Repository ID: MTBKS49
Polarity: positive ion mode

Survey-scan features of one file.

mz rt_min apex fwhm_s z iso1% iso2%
753.265 15.95 5.2e1 3 1 47 -
603.432 15.95 4.7e1 8 - - -
441.254 15.95 3.4e1 3 - - -
673.265 15.95 3.1e1 5 - - -
632.394 15.96 8.2e1 7 - - -
399.242 15.96 7.2e1 3 - - -
384.255 15.96 7.1e1 6 - - -
651.415 15.96 6.7e1 14 - - -
382.238 15.96 6.0e1 6 - - -
163.108 15.96 4.6e1 5 - - -
695.389 15.96 3.8e1 9 - - -
409.262 15.96 3.2e1 6 - - -
291.188 15.97 8.9e1 5 - - -
106.905 15.97 8.6e1 57 - - -
343.221 15.97 6.5e1 6 - - -
352.309 15.97 6.5e1 3 - - -
415.235 15.97 6.1e1 5 - - -
434.274 15.97 5.6e1 5 - - -
672.403 15.97 5.6e1 5 - - -
647.383 15.97 4.8e1 4 - - -
267.155 15.97 4.2e1 5 - - -
197.112 15.97 3.6e1 6 - - -
243.876 15.97 3.5e1 5 - - -
479.275 15.97 3.2e1 4 - - -
381.234 15.97 1.2e2 8 - - -
690.452 15.97 8.7e1 26 - - -
631.389 15.97 6.8e1 5 - - -
695.405 15.97 4.7e1 3 1 48 -
963.582 15.97 3.7e1 14 - - -
251.162 15.97 3.4e1 4 - - -
665.391 15.98 1.2e2 5 - - -
315.187 15.98 7.6e1 5 - - -
221.148 15.98 6.0e1 5 - - -
645.257 15.98 5.7e1 5 - - -
341.203 15.98 5.7e1 5 - - -
593.488 15.98 5.5e1 6 - - -
689.416 15.98 5.3e1 4 - - -
688.419 15.98 5.1e1 7 - - -
960.638 15.98 5.0e1 8 - - -
486.255 15.98 4.5e1 5 - - -
